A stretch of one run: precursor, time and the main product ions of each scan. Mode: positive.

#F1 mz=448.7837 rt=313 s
447.2425 | 1.00,
446.2810 | 0.10,
437.2768 | 0.05,
430.2373 | 0.09,
429.2332 | 0.31,
411.2211 | 0.09,
373.2756 | 0.05,
356.2671 | 0.07,
355.2658 | 0.29,
337.2568 | 0.04,
199.1505 | 0.04,
195.1419 | 0.05,
161.1366 | 0.07,
159.1211 | 0.14,
147.1194 | 0.07,
145.1056 | 0.05,
135.1207 | 0.04,
133.1068 | 0.05

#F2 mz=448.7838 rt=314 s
447.2426 | 1.00,
446.2691 | 0.09,
430.2339 | 0.12,
429.2335 | 0.33,
411.2248 | 0.08,
373.2751 | 0.09,
356.2677 | 0.09,
355.2646 | 0.33,
193.1255 | 0.06,
161.1363 | 0.06,
159.1208 | 0.13,
147.1212 | 0.07,
145.1056 | 0.07,
140.1127 | 0.06,
124.0807 | 0.10,
121.1058 | 0.09,
109.1061 | 0.06,
95.0915 | 0.06

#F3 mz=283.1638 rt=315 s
233.1329 | 0.32,
224.1277 | 1.00,
215.1233 | 0.77,
206.1171 | 0.33,
200.1168 | 0.12,
197.1103 | 0.11,
196.0970 | 0.24,
191.1109 | 0.11,
187.1123 | 0.15,
181.0923 | 0.13,
161.1374 | 0.13,
159.1198 | 0.18,
147.1211 | 0.13,
145.1052 | 0.13,
133.1060 | 0.15,
107.0896 | 0.10,
105.0747 | 0.15,
95.0900 | 0.15

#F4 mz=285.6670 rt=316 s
233.1322 | 0.31,
224.1277 | 1.00,
215.1226 | 0.81,
206.1168 | 0.40,
203.1061 | 0.09,
200.1184 | 0.10,
197.1124 | 0.11,
196.0990 | 0.13,
187.1081 | 0.10,
181.0931 | 0.11,
161.1367 | 0.11,
159.1201 | 0.18,
147.1211 | 0.11,
133.1060 | 0.10,
107.0907 | 0.11,
105.0748 | 0.10,
95.0906 | 0.13,
93.0751 | 0.09

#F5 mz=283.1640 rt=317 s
269.1107 | 0.16,
233.1333 | 0.31,
224.1282 | 1.00,
215.1234 | 0.89,
206.1173 | 0.61,
205.1009 | 0.15,
200.1183 | 0.19,
197.1109 | 0.21,
196.0983 | 0.25,
187.1086 | 0.23,
159.1204 | 0.29,
147.1218 | 0.21,
145.1059 | 0.30,
133.1040 | 0.15,
131.0907 | 0.15,
121.1052 | 0.17,
107.0901 | 0.17,
95.0897 | 0.18

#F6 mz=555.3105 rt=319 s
555.3106 | 1.00,
553.2959 | 0.06,
426.2674 | 0.04,
334.2137 | 0.03,
333.2084 | 0.12,
243.1484 | 0.03,
189.1676 | 0.15,
183.0702 | 0.03,
164.0419 | 0.06,
160.0469 | 0.04,
144.1060 | 0.13,
133.1054 | 0.06,
130.0905 | 0.04,
130.0540 | 0.19,
122.0314 | 0.06,
119.0900 | 0.09,
105.0741 | 0.06,
85.0346 | 0.09

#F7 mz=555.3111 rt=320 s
555.3092 | 1.00,
553.2959 | 0.09,
394.3003 | 0.04,
333.2074 | 0.16,
243.1484 | 0.03,
203.1818 | 0.03,
189.1676 | 0.14,
164.0412 | 0.05,
147.1210 | 0.05,
144.1064 | 0.10,
133.1056 | 0.04,
130.0905 | 0.07,
130.0536 | 0.20,
122.0309 | 0.05,
119.0898 | 0.11,
107.0909 | 0.03,
105.0745 | 0.06,
85.0338 | 0.11

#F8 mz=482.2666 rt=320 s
354.2049 | 0.07,
353.2015 | 0.54,
336.1940 | 0.14,
335.2380 | 0.09,
335.1913 | 0.73,
317.1832 | 0.28,
290.1966 | 0.19,
289.1932 | 0.92,
279.1738 | 0.14,
245.1674 | 0.21,
188.1465 | 0.42,
177.1144 | 0.10,
176.1104 | 1.00,
169.1383 | 0.26,
160.0797 | 0.16,
158.1003 | 0.36,
120.0858 | 0.06,
86.1019 | 0.18

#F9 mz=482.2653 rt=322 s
353.2011 | 0.55,
336.1955 | 0.10,
335.1916 | 0.85,
317.1817 | 0.25,
290.1964 | 0.21,
289.1936 | 0.84,
279.1713 | 0.09,
245.1671 | 0.17,
241.1562 | 0.18,
188.1465 | 0.28,
177.1150 | 0.14,
176.1110 | 1.00,
169.1380 | 0.20,
162.1160 | 0.09,
160.0808 | 0.17,
158.1010 | 0.38,
120.0848 | 0.10,
86.1017 | 0.16

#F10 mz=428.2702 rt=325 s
411.2209 | 0.08,
374.2787 | 0.04,
373.2754 | 0.19,
356.2687 | 0.22,
355.2650 | 1.00,
337.2549 | 0.06,
287.2238 | 0.05,
261.1885 | 0.05,
247.1716 | 0.07,
245.1561 | 0.07,
213.1667 | 0.08,
199.1519 | 0.05,
161.1362 | 0.08,
159.1206 | 0.09,
147.1211 | 0.09,
145.1060 | 0.06,
133.1051 | 0.04,
85.0336 | 0.09

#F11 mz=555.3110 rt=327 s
555.3113 | 1.00,
426.2692 | 0.04,
394.2966 | 0.04,
378.2664 | 0.04,
334.2114 | 0.05,
333.2090 | 0.23,
274.1134 | 0.07,
231.1772 | 0.03,
203.1823 | 0.06,
189.1675 | 0.09,
183.0685 | 0.06,
164.0416 | 0.05,
144.1057 | 0.13,
133.1052 | 0.05,
130.0910 | 0.14,
122.0320 | 0.07,
119.0903 | 0.07,
85.0338 | 0.20

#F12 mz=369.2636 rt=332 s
369.2629 | 1.00,
355.2683 | 0.13,
337.2546 | 0.02,
332.2992 | 0.04,
254.2071 | 0.02,
199.1514 | 0.02,
173.1355 | 0.02,
161.1354 | 0.03,
159.1229 | 0.02,
147.1210 | 0.03,
145.1036 | 0.05,
143.0899 | 0.03,
133.1066 | 0.03,
131.0901 | 0.02,
119.0898 | 0.03,
107.0899 | 0.03,
105.0746 | 0.05,
95.0902 | 0.02

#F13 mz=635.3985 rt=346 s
635.3985 | 1.00,
565.3844 | 0.01,
564.3812 | 0.06,
563.3762 | 0.17,
337.2374 | 0.01

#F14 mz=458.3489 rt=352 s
458.3486 | 1.00,
456.3654 | 0.13,
456.3316 | 0.13,
414.2724 | 0.21,
353.2763 | 0.15,
315.2538 | 0.25,
279.2308 | 0.10,
201.1669 | 0.10,
165.0936 | 0.17,
159.1229 | 0.11,
157.1040 | 0.10,
151.0795 | 0.19,
147.1214 | 0.22,
145.1057 | 0.10,
144.1070 | 0.15,
107.0912 | 0.16,
95.0899 | 0.12,
85.0340 | 0.48

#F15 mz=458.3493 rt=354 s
458.3493 | 1.00,
456.3701 | 0.54,
456.3370 | 0.23,
414.2712 | 0.16,
315.2537 | 0.24,
279.2376 | 0.14,
199.1514 | 0.15,
165.0947 | 0.23,
151.0798 | 0.19,
149.1365 | 0.19,
147.1215 | 0.14,
145.1066 | 0.21,
144.1070 | 0.14,
133.1057 | 0.16,
121.1066 | 0.15,
119.0905 | 0.13,
95.0908 | 0.27,
85.0331 | 0.66

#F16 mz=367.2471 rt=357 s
367.2470 | 0.51,
365.2733 | 0.08,
365.2266 | 0.09,
351.3105 | 0.15,
350.3072 | 1.00,
332.2955 | 0.08,
311.2188 | 0.16,
282.0279 | 0.07,
145.1069 | 0.08,
144.1055 | 0.15,
143.0894 | 0.06,
135.1196 | 0.11,
135.0871 | 0.07,
121.1066 | 0.10,
109.1064 | 0.07,
107.0917 | 0.06,
95.0901 | 0.08,
85.0345 | 0.69

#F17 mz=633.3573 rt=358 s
633.3583 | 1.00,
563.3779 | 0.10,
456.3134 | 0.03,
411.2528 | 0.06,
274.1131 | 0.06,
243.1501 | 0.03,
164.0407 | 0.03,
161.1361 | 0.03,
159.1210 | 0.03,
148.1009 | 0.03,
145.1059 | 0.04,
144.1060 | 0.12,
133.1049 | 0.04,
131.0911 | 0.04,
130.0906 | 0.14,
122.0306 | 0.04,
105.0747 | 0.04,
85.0333 | 0.08

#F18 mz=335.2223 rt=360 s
335.2225 | 0.19,
333.2047 | 0.04,
309.6712 | 0.05,
256.1349 | 0.04,
192.1151 | 0.05,
191.1126 | 0.14,
177.0935 | 0.06,
152.0835 | 0.06,
151.0793 | 1.00,
135.1230 | 0.10,
133.1032 | 0.06,
105.0734 | 0.05

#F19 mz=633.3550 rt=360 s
633.3595 | 1.00,
563.3738 | 0.19,
515.3026 | 0.08,
411.2525 | 0.06,
402.2184 | 0.21,
375.2279 | 0.09,
374.2244 | 0.41,
274.1120 | 0.06,
262.1454 | 0.07,
261.1414 | 0.23,
243.1496 | 0.06,
227.1587 | 0.15,
183.0710 | 0.05,
144.1064 | 0.12,
130.0902 | 0.08,
122.0285 | 0.06,
117.0758 | 0.05,
85.0338 | 0.13

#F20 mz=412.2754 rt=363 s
395.2252 | 0.11,
358.2857 | 0.21,
357.2809 | 1.00,
339.2704 | 0.08,
261.1862 | 0.07,
247.1726 | 0.09,
221.1573 | 0.09,
215.1827 | 0.15,
201.1672 | 0.07,
195.1418 | 0.09,
189.1670 | 0.07,
175.1526 | 0.08,
161.1368 | 0.11,
149.1369 | 0.12,
147.1204 | 0.14,
135.1207 | 0.16,
109.1054 | 0.11,
107.0909 | 0.08

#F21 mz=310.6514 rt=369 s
267.0383 | 0.12,
266.0366 | 1.00,
248.0263 | 0.48,
240.0580 | 0.31,
238.0419 | 0.39,
230.0159 | 0.25,
222.0457 | 0.20,
220.0298 | 0.26,
204.0351 | 0.18,
202.0193 | 0.18,
186.0227 | 0.11,
173.1364 | 0.11,
161.1375 | 0.12,
159.1200 | 0.11,
147.1199 | 0.13,
123.0480 | 0.20,
119.0915 | 0.12,
107.0895 | 0.14

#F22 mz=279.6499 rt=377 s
228.9814 | 0.18,
216.9815 | 0.28,
210.9720 | 0.14,
198.9714 | 0.26,
190.9662 | 0.11,
184.0771 | 1.00,
180.9600 | 0.23,
172.9563 | 0.18,
162.9499 | 0.20,
154.9454 | 0.23,
149.0161 | 0.11,
136.9354 | 0.26,
131.0066 | 0.23,
125.0031 | 0.30,
118.9249 | 0.11,
112.9951 | 0.27,
104.1112 | 0.36,
86.1025 | 0.15

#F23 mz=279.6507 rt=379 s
228.9813 | 0.15,
216.9819 | 0.23,
210.9714 | 0.12,
198.9719 | 0.26,
190.9652 | 0.10,
184.0767 | 1.00,
180.9618 | 0.29,
172.9564 | 0.18,
162.9513 | 0.20,
154.9453 | 0.26,
149.0158 | 0.14,
136.9347 | 0.24,
131.0061 | 0.22,
125.0038 | 0.34,
118.9248 | 0.10,
112.9957 | 0.31,
104.1118 | 0.53,
86.1019 | 0.21

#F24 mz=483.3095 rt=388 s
483.3079 | 1.00,
481.2943 | 0.22,
463.2868 | 0.04,
447.2823 | 0.02,
446.7899 | 0.07,
446.2864 | 0.20,
411.3317 | 0.03,
331.2250 | 0.03,
309.3009 | 0.06,
308.2963 | 0.14,
184.0767 | 0.03,
177.0575 | 0.03,
175.1535 | 0.04,
163.1542 | 0.03,
159.1186 | 0.04,
149.0990 | 0.03,
147.1196 | 0.03,
104.1116 | 0.03

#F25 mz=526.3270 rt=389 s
526.3231 | 1.00,
524.3191 | 0.04,
511.2995 | 0.04,
491.3285 | 0.06,
490.8122 | 0.16,
490.3126 | 0.33,
319.2260 | 0.03,
259.1490 | 0.04,
230.1245 | 0.05,
201.0982 | 0.06,
165.0954 | 0.16,
161.1361 | 0.05,
131.0750 | 0.13,
126.0241 | 0.05,
111.0839 | 0.03

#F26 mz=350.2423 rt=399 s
336.1999 | 0.18,
335.1920 | 1.00,
332.2314 | 0.20,
329.2007 | 0.21,
325.2269 | 0.33,
311.1922 | 0.19,
302.2240 | 0.17,
279.2414 | 0.15,
261.1051 | 0.17,
231.0926 | 0.21,
229.0786 | 0.14,
202.1269 | 0.17,
201.0834 | 0.16,
193.1183 | 0.27,
184.1155 | 0.18,
177.1069 | 0.41,
123.1226 | 0.14,
123.0484 | 0.40

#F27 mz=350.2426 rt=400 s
336.2003 | 0.21,
335.1913 | 1.00,
332.2313 | 0.63,
325.2266 | 0.24,
323.1867 | 0.19,
316.2191 | 0.17,
302.2205 | 0.21,
261.1102 | 0.18,
243.0918 | 0.28,
232.0839 | 0.19,
231.0922 | 0.17,
193.1201 | 0.32,
184.1168 | 0.22,
177.1083 | 0.29,
123.0488 | 0.67,
121.1044 | 0.27,
109.1055 | 0.27,
95.0902 | 0.51

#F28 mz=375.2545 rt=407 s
355.2167 | 0.05,
337.2054 | 0.10,
205.1247 | 0.06,
191.1095 | 0.22,
189.0942 | 0.04,
177.0953 | 0.08,
175.1535 | 0.03,
163.1142 | 0.03,
163.0794 | 0.04,
152.0823 | 0.14,
151.0791 | 1.00,
149.0640 | 0.04,
147.1196 | 0.02,
137.0993 | 0.03,
123.0826 | 0.09,
123.0494 | 0.04,
109.1053 | 0.03,
95.0915 | 0.05

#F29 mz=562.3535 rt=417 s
562.3530 | 1.00,
560.3643 | 0.02,
527.3466 | 0.10,
526.8459 | 0.16,
526.3434 | 0.20,
517.3208 | 0.02,
491.3098 | 0.02,
385.2066 | 0.02,
367.3372 | 0.02,
259.1449 | 0.03,
230.1214 | 0.03,
227.1805 | 0.02,
201.1056 | 0.02,
185.0997 | 0.02,
175.1349 | 0.02,
131.0757 | 0.11,
123.1219 | 0.02,
95.0925 | 0.02

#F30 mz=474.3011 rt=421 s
474.3016 | 1.00,
439.2964 | 0.06,
438.7914 | 0.24,
438.2905 | 0.38,
281.1410 | 0.06,
230.1203 | 0.05,
205.1271 | 0.10,
203.1129 | 0.08,
201.0993 | 0.07,
189.1313 | 0.05,
165.0943 | 0.60,
161.1412 | 0.05,
147.1201 | 0.05,
139.0295 | 0.05,
135.1209 | 0.07,
131.0729 | 0.05,
107.0896 | 0.06,
95.0919 | 0.07

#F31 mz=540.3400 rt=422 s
540.3405 | 1.00,
537.3383 | 0.01,
511.3398 | 0.02,
505.3305 | 0.02,
504.8346 | 0.03,
504.3376 | 0.04,
497.3710 | 0.02,
419.2332 | 0.01,
371.2421 | 0.01,
361.1822 | 0.01,
245.0993 | 0.01,
203.0717 | 0.02,
184.0806 | 0.01,
175.1446 | 0.01,
147.1178 | 0.01,
131.0719 | 0.02,
117.0967 | 0.04,
103.0454 | 0.02

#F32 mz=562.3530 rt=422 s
562.3540 | 1.00,
560.3222 | 0.01,
559.3613 | 0.02,
559.3247 | 0.01,
533.3479 | 0.02,
526.8546 | 0.05,
526.3436 | 0.05,
521.2962 | 0.02,
405.2175 | 0.02,
347.1700 | 0.02,
289.1293 | 0.02,
233.1787 | 0.02,
175.1386 | 0.02,
133.1071 | 0.02,
131.0743 | 0.02,
121.1028 | 0.02,
117.0951 | 0.03,
103.0436 | 0.02

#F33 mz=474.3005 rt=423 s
474.3012 | 1.00,
439.2982 | 0.06,
438.7932 | 0.13,
438.2899 | 0.43,
295.2057 | 0.04,
230.1210 | 0.04,
205.1281 | 0.12,
203.1060 | 0.06,
201.0081 | 0.06,
191.1093 | 0.06,
165.0943 | 0.33,
161.1355 | 0.06,
147.1214 | 0.04,
135.1209 | 0.04,
131.0743 | 0.04,
121.1045 | 0.06,
109.1045 | 0.04,
107.0912 | 0.04

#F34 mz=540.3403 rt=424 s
540.3403 | 1.00,
538.3180 | 0.01,
535.3137 | 0.02,
511.3372 | 0.03,
504.3267 | 0.03,
497.3569 | 0.01,
477.2741 | 0.02,
419.2196 | 0.01,
371.2350 | 0.01,
361.1873 | 0.02,
203.0722 | 0.01,
184.0777 | 0.02,
175.1368 | 0.02,
151.0793 | 0.02,
147.0701 | 0.01,
117.0926 | 0.02,
103.0454 | 0.02,
95.0912 | 0.02

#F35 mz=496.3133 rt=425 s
496.3138 | 1.00,
494.3490 | 0.01,
494.3050 | 0.01,
494.2000 | 0.01,
493.2969 | 0.06,
477.2988 | 0.02,
467.8224 | 0.02,
467.3121 | 0.02,
460.3046 | 0.02,
184.0753 | 0.02,
175.1387 | 0.01,
165.0946 | 0.02,
155.0134 | 0.03,
125.0045 | 0.01,
121.1071 | 0.01,
117.0943 | 0.01,
116.0751 | 0.03,
104.1101 | 0.02

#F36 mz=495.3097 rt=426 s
495.3092 | 1.00,
493.2924 | 0.02,
467.3100 | 0.01,
389.2196 | 0.01,
331.1775 | 0.01,
184.0771 | 0.01,
165.0923 | 0.01,
155.0153 | 0.02,
116.0748 | 0.01

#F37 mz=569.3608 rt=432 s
569.3615 | 1.00,
541.3580 | 0.01,
540.8591 | 0.02,
540.3607 | 0.01,
534.3575 | 0.01,
533.8552 | 0.02,
533.3448 | 0.02,
477.2660 | 0.01,
419.2269 | 0.01,
361.1808 | 0.01,
313.1985 | 0.01,
303.1404 | 0.01,
175.1370 | 0.02,
165.0947 | 0.04,
147.0688 | 0.01,
131.0742 | 0.01,
117.0972 | 0.03,
103.0432 | 0.01

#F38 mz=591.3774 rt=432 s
591.3737 | 1.00,
562.3748 | 0.02,
555.3626 | 0.04,
405.2098 | 0.01,
347.1690 | 0.02,
291.0878 | 0.02,
217.0898 | 0.03,
205.1254 | 0.02,
191.1124 | 0.03,
177.0943 | 0.02,
175.1383 | 0.03,
175.0792 | 0.04,
152.0834 | 0.02,
151.0793 | 0.17,
148.0085 | 0.02,
131.0739 | 0.03,
117.0944 | 0.03,
103.0452 | 0.02

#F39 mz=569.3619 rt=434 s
569.3622 | 1.00,
541.3614 | 0.01,
540.8624 | 0.01,
540.3613 | 0.02,
535.3134 | 0.02,
533.8529 | 0.02,
533.3513 | 0.03,
477.2715 | 0.01,
475.2520 | 0.01,
420.2364 | 0.01,
419.2306 | 0.01,
361.1832 | 0.02,
313.2034 | 0.01,
233.1792 | 0.01,
165.0953 | 0.05,
131.0742 | 0.01,
117.0962 | 0.02,
103.0447 | 0.02

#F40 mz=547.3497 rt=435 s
547.3489 | 1.00,
545.3910 | 0.02,
545.3374 | 0.02,
532.3777 | 0.02,
523.3336 | 0.02,
518.3407 | 0.04,
491.2802 | 0.02,
488.2855 | 0.02,
487.2784 | 0.07,
375.1977 | 0.02,
341.3070 | 0.03,
236.0756 | 0.03,
184.0779 | 0.20,
175.1350 | 0.02,
131.0745 | 0.02,
117.0958 | 0.02,
104.1120 | 0.03,
103.0440 | 0.03

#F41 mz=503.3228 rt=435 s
503.3231 | 0.17,
501.3576 | 1.00,
500.3534 | 0.02,
467.8128 | 0.04,
467.3114 | 0.07

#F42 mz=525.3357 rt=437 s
525.3367 | 1.00,
506.3671 | 0.05,
496.8401 | 0.02,
496.3346 | 0.05,
342.3062 | 0.03,
341.3089 | 0.15,
258.1127 | 0.04,
185.0793 | 0.07,
184.0776 | 1.00,
125.0037 | 0.03,
104.1119 | 0.20,
86.1031 | 0.05

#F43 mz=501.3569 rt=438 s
501.3566 | 1.00,
499.3708 | 0.06,
499.3358 | 0.07,
498.3416 | 0.02,
467.8224 | 0.02,
467.3095 | 0.04,
109.1077 | 0.01

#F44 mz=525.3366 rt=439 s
525.3359 | 0.73,
506.3565 | 0.06,
496.3314 | 0.03,
455.3324 | 0.03,
354.3030 | 0.03,
342.3113 | 0.03,
341.3086 | 0.14,
258.1122 | 0.04,
185.0805 | 0.05,
184.0774 | 1.00,
165.0965 | 0.03,
125.0038 | 0.09,
123.1217 | 0.03,
104.1118 | 0.24,
86.1018 | 0.04

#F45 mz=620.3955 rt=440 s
620.3953 | 1.00,
617.4374 | 0.02,
591.8898 | 0.01,
585.3845 | 0.01,
584.8849 | 0.04,
584.3870 | 0.08,
540.0141 | 0.02,
521.2967 | 0.01,
463.2451 | 0.01,
353.1997 | 0.01,
233.1794 | 0.01,
175.1358 | 0.03,
165.0973 | 0.01,
131.0741 | 0.04,
117.0959 | 0.05,
103.0799 | 0.01,
103.0425 | 0.02,
81.0363 | 0.01

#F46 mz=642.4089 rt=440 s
642.4067 | 1.00,
623.3641 | 0.02,
614.4105 | 0.02,
613.9073 | 0.02,
613.4088 | 0.02,
606.3967 | 0.03,
470.3695 | 0.05,
469.3658 | 0.23,
429.3713 | 0.02,
333.1519 | 0.02,
279.2364 | 0.01,
199.0229 | 0.02,
175.1360 | 0.03,
166.0979 | 0.02,
165.0944 | 0.19,
141.0244 | 0.02,
117.0946 | 0.03,
81.0367 | 0.02

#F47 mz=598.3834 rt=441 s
598.3817 | 1.00,
593.3530 | 0.01,
569.8797 | 0.02,
569.3786 | 0.01,
562.8765 | 0.02,
562.3732 | 0.03,
535.3060 | 0.01,
477.2625 | 0.01,
457.3320 | 0.01,
403.3578 | 0.01,
233.1775 | 0.02,
205.1137 | 0.01,
175.1370 | 0.02,
157.1259 | 0.01,
131.0749 | 0.02,
117.0947 | 0.04,
115.0809 | 0.01,
87.0509 | 0.01

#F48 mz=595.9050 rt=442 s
593.3563 | 0.46,
569.8815 | 0.56,
569.3770 | 0.51,
562.8707 | 0.44,
562.3718 | 0.45,
535.3099 | 0.37,
477.2699 | 0.41,
462.2814 | 0.26,
457.3286 | 0.54,
419.2246 | 0.29,
361.1857 | 0.44,
291.2177 | 0.37,
233.1773 | 0.40,
175.1377 | 0.70,
151.0790 | 0.26,
131.0745 | 0.30,
117.0951 | 1.00,
103.0438 | 0.51

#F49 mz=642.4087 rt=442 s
642.4069 | 1.00,
623.3623 | 0.02,
613.4088 | 0.02,
606.3804 | 0.03,
565.3171 | 0.01,
470.3711 | 0.04,
469.3676 | 0.19,
465.3719 | 0.02,
447.2885 | 0.02,
391.2046 | 0.02,
333.1494 | 0.02,
233.1736 | 0.02,
199.0253 | 0.02,
186.1283 | 0.02,
175.1354 | 0.03,
165.0940 | 0.15,
131.0732 | 0.02,
117.0956 | 0.06

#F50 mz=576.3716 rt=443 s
576.3683 | 1.00,
549.3259 | 0.01,
547.8593 | 0.01,
547.3650 | 0.02,
540.8541 | 0.01,
540.3572 | 0.02,
491.2822 | 0.01,
433.2413 | 0.01,
389.2610 | 0.01,
375.2007 | 0.01,
317.1599 | 0.01,
233.1758 | 0.01,
175.1384 | 0.02,
131.0747 | 0.01,
117.0948 | 0.03,
115.0794 | 0.01,
99.0844 | 0.01,
87.0505 | 0.01

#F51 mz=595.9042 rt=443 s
593.3525 | 0.30,
592.8931 | 0.25,
592.3933 | 0.46,
569.8850 | 0.48,
569.3801 | 0.85,
562.8790 | 0.28,
562.3727 | 0.62,
535.3064 | 0.45,
525.3448 | 0.28,
477.2719 | 0.29,
419.2297 | 0.29,
361.1845 | 0.41,
233.1769 | 0.37,
175.1357 | 0.57,
157.1239 | 0.29,
151.0769 | 0.28,
117.0954 | 1.00,
103.0438 | 0.72

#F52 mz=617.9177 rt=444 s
616.3405 | 0.72,
614.9079 | 0.60,
614.4104 | 1.00,
599.3683 | 0.30,
591.8901 | 0.40,
591.3928 | 0.46,
584.3839 | 0.54,
579.3288 | 0.36,
540.0150 | 0.35,
521.2874 | 0.38,
405.2155 | 0.45,
313.2047 | 0.31,
233.1820 | 0.27,
175.1359 | 0.37,
165.0941 | 0.36,
163.1004 | 0.34,
117.0959 | 0.90,
99.0850 | 0.50

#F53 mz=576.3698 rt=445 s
576.3685 | 1.00,
573.3717 | 0.01,
549.3250 | 0.01,
547.8701 | 0.01,
547.3680 | 0.02,
491.2836 | 0.01,
433.2411 | 0.02,
375.2019 | 0.02,
331.2128 | 0.01,
313.2007 | 0.01,
276.0677 | 0.02,
233.1797 | 0.01,
184.0779 | 0.01,
175.1336 | 0.02,
161.0812 | 0.01,
117.0956 | 0.03,
99.0844 | 0.01,
87.0484 | 0.01

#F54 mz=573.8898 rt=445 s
549.3278 | 0.53,
547.8629 | 0.51,
547.3622 | 0.75,
491.2816 | 0.59,
433.2434 | 0.82,
389.2510 | 0.42,
375.2033 | 0.74,
371.2351 | 0.42,
276.0653 | 0.95,
255.1563 | 0.52,
233.1790 | 0.80,
184.0751 | 0.42,
175.1373 | 1.00,
161.0835 | 0.36,
133.0685 | 0.32,
131.0746 | 0.33,
117.0958 | 0.55,
103.0427 | 0.76

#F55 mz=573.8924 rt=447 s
550.3296 | 0.57,
547.3675 | 0.46,
491.2689 | 0.41,
389.2529 | 0.52,
375.1975 | 0.45,
276.0659 | 0.47,
175.1395 | 0.51,
161.0847 | 0.45,
133.0909 | 0.38,
117.0972 | 1.00,
103.0450 | 0.84,
99.0826 | 0.47

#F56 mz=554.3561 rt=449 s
554.3548 | 1.00,
551.3439 | 0.02,
526.3503 | 0.03,
525.8522 | 0.03,
525.3539 | 0.05,
505.3043 | 0.01,
448.2573 | 0.01,
447.2610 | 0.01,
389.2447 | 0.01,
331.1742 | 0.02,
313.1978 | 0.02,
255.1585 | 0.01,
175.1355 | 0.01,
131.0727 | 0.02,
117.0941 | 0.03,
87.0487 | 0.02

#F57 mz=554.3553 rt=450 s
554.3551 | 1.00,
525.8567 | 0.03,
525.3493 | 0.08,
517.2834 | 0.01,
505.2968 | 0.01,
390.2163 | 0.02,
389.2191 | 0.03,
313.2682 | 0.02,
223.1101 | 0.01,
175.1392 | 0.02,
117.0950 | 0.02,
117.0572 | 0.02

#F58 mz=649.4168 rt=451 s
649.4157 | 1.00,
647.4309 | 0.03,
613.9091 | 0.08,
613.4090 | 0.06,
279.2396 | 0.02,
175.1381 | 0.03,
131.0733 | 0.10,
108.0904 | 0.02,
103.0837 | 0.02

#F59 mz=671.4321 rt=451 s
671.4294 | 1.00,
669.4395 | 0.01,
642.4178 | 0.03,
635.9189 | 0.03,
635.4152 | 0.03,
623.3603 | 0.02,
389.2570 | 0.02,
371.2423 | 0.02,
233.1785 | 0.04,
187.1089 | 0.02,
175.1386 | 0.05,
158.0780 | 0.01,
157.1181 | 0.02,
131.0737 | 0.02,
118.1005 | 0.02,
117.0958 | 0.05,
103.0449 | 0.02

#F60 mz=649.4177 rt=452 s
649.4166 | 1.00,
647.4337 | 0.03,
646.4784 | 0.02,
646.4062 | 0.01,
621.4342 | 0.01,
620.9300 | 0.01,
620.4141 | 0.02,
613.9053 | 0.02,
613.4015 | 0.05,
521.2968 | 0.01,
405.2112 | 0.02,
313.2010 | 0.01,
233.1756 | 0.03,
175.1365 | 0.05,
131.0751 | 0.02,
117.0956 | 0.06,
103.0424 | 0.01,
87.0488 | 0.02

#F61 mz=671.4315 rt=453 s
671.4294 | 1.00,
642.9313 | 0.02,
642.4401 | 0.02,
635.9182 | 0.02,
455.3565 | 0.02,
449.2426 | 0.01,
391.1972 | 0.02,
333.1530 | 0.01,
313.1991 | 0.01,
187.1111 | 0.01,
186.1230 | 0.01,
175.1382 | 0.04,
157.1270 | 0.02,
157.1114 | 0.01,
137.1146 | 0.01,
117.0961 | 0.04,
115.0810 | 0.01,
99.0840 | 0.01

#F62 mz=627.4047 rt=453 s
627.4028 | 1.00,
625.3993 | 0.01,
598.9090 | 0.01,
598.4088 | 0.03,
592.3865 | 0.01,
591.8940 | 0.02,
591.3962 | 0.02,
535.3113 | 0.01,
487.3308 | 0.01,
419.2288 | 0.01,
361.1830 | 0.01,
233.1776 | 0.02,
175.1384 | 0.04,
131.0738 | 0.01,
117.0970 | 0.04,
115.0804 | 0.01,
108.0906 | 0.01,
103.0422 | 0.01

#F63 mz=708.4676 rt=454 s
708.4669 | 1.00,
705.4504 | 0.03,
704.9346 | 0.04,
697.4306 | 0.02,
639.3923 | 0.03,
581.3521 | 0.02,
331.2194 | 0.02,
297.2479 | 0.02,
279.2332 | 0.05,
233.1749 | 0.02,
229.1602 | 0.03,
186.1270 | 0.04,
175.1375 | 0.06,
175.1196 | 0.02,
157.1078 | 0.02,
144.0811 | 0.02,
133.0908 | 0.04,
117.0953 | 0.07

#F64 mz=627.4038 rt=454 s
627.4021 | 1.00,
598.9096 | 0.01,
598.4050 | 0.02,
593.3465 | 0.01,
591.3942 | 0.02,
535.3108 | 0.01,
477.2694 | 0.02,
419.2269 | 0.02,
371.2454 | 0.01,
361.1841 | 0.02,
348.2898 | 0.02,
331.2084 | 0.01,
313.2019 | 0.01,
233.1759 | 0.01,
175.1365 | 0.03,
157.1060 | 0.01,
117.0959 | 0.04,
103.0436 | 0.02

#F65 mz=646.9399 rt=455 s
643.9315 | 0.41,
643.4292 | 0.45,
637.3738 | 0.32,
620.9121 | 0.41,
620.4104 | 0.39,
521.2936 | 0.19,
471.3785 | 0.31,
463.2549 | 0.24,
331.2070 | 0.30,
313.1981 | 0.23,
233.1774 | 0.40,
186.1272 | 0.20,
175.1373 | 0.47,
157.1088 | 0.21,
117.0960 | 1.00,
103.0428 | 0.28,
87.0502 | 0.18,
81.0378 | 0.19

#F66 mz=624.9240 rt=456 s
623.0383 | 0.17,
622.0295 | 1.00,
621.4147 | 0.16,
598.4083 | 0.17,
594.3552 | 0.10,
593.3576 | 0.14,
535.3046 | 0.18,
477.2698 | 0.20,
419.2268 | 0.30,
361.1847 | 0.24,
313.1989 | 0.13,
233.1804 | 0.16,
175.1359 | 0.19,
157.1262 | 0.16,
147.0672 | 0.13,
117.0954 | 0.35,
103.0436 | 0.22,
99.0857 | 0.11

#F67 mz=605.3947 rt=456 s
605.3902 | 1.00,
576.8854 | 0.01,
576.3881 | 0.02,
491.2860 | 0.01,
433.2435 | 0.01,
431.3951 | 0.02,
389.2574 | 0.01,
375.1990 | 0.02,
317.1556 | 0.01,
313.2031 | 0.01,
233.1735 | 0.01,
175.1387 | 0.02,
166.0994 | 0.02,
165.0955 | 0.19,
157.1251 | 0.02,
117.0953 | 0.04,
103.0447 | 0.02,
99.0850 | 0.02

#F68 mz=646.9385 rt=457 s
645.4007 | 0.12,
644.4371 | 0.20,
643.9279 | 0.33,
643.4321 | 0.47,
642.9223 | 0.13,
620.4130 | 0.14,
579.3376 | 0.11,
521.3002 | 0.14,
472.3885 | 0.25,
471.3844 | 1.00,
405.2114 | 0.13,
347.1699 | 0.11,
199.0241 | 0.12,
176.1397 | 0.11,
175.1373 | 0.28,
165.0941 | 0.24,
117.0956 | 0.44,
99.0841 | 0.18

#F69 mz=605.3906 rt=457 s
605.3889 | 1.00,
603.3912 | 0.02,
576.8827 | 0.02,
576.3881 | 0.02,
549.3248 | 0.01,
491.2823 | 0.01,
433.2414 | 0.03,
431.3901 | 0.02,
389.2591 | 0.01,
375.2000 | 0.02,
331.2130 | 0.01,
313.2031 | 0.01,
233.1796 | 0.01,
175.1365 | 0.02,
166.0992 | 0.02,
165.0947 | 0.24,
117.0948 | 0.02,
103.0427 | 0.02

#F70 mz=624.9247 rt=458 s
623.0370 | 0.19,
622.4092 | 0.10,
622.0309 | 1.00,
621.9208 | 0.19,
621.4214 | 0.18,
598.4053 | 0.10,
593.3558 | 0.10,
535.3115 | 0.11,
477.2703 | 0.13,
447.3031 | 0.09,
419.2278 | 0.18,
361.1862 | 0.16,
233.1807 | 0.09,
186.1306 | 0.09,
175.1377 | 0.17,
157.1245 | 0.09,
117.0968 | 0.29,
103.0440 | 0.15

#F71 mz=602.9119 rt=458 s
601.3729 | 0.15,
576.8919 | 0.23,
576.3932 | 0.31,
549.3165 | 0.16,
491.2857 | 0.19,
433.2402 | 0.30,
375.2010 | 0.33,
317.1574 | 0.23,
313.2007 | 0.21,
233.1805 | 0.26,
175.1388 | 0.40,
165.0953 | 1.00,
161.0834 | 0.15,
157.1271 | 0.20,
157.1079 | 0.13,
117.0955 | 0.43,
108.0902 | 0.13,
103.0443 | 0.30

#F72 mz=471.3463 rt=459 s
471.3460 | 1.00,
321.2782 | 0.14,
296.3265 | 0.03,
165.0951 | 0.05,
151.0786 | 0.04

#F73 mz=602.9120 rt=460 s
599.3979 | 0.59,
576.8937 | 0.24,
576.3913 | 0.53,
549.3204 | 0.49,
491.2895 | 0.55,
471.3513 | 0.41,
433.2401 | 0.55,
375.2018 | 0.31,
313.1985 | 0.24,
255.1621 | 0.24,
233.1836 | 0.25,
186.1275 | 0.24,
175.1386 | 0.46,
165.0934 | 1.00,
117.0949 | 0.59,
108.0919 | 0.40,
103.0427 | 0.25,
87.0498 | 0.25

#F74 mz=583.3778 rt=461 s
583.3771 | 1.00,
580.3466 | 0.02,
555.3767 | 0.02,
554.8716 | 0.04,
554.3738 | 0.04,
528.0141 | 0.02,
447.2670 | 0.02,
389.2141 | 0.02,
339.2959 | 0.02,
313.1979 | 0.03,
186.1290 | 0.02,
117.0947 | 0.04,
99.0859 | 0.02,
87.0494 | 0.02

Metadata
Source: Mus musculus
MS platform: impact
Run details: health: Chagas disease (infected); time: day 3 post-infection; treatment: Trypanosoma cruzi infection (CL+Luc); latitude and longitude as deposited: 32.84 N, 117.26 W; infection phase: post; material: feces; method: LC-MS C18 positive ESI, maXis Impact; extract: 50% methanol
Tags: Chagas, fecal, Trypanosoma cruzi
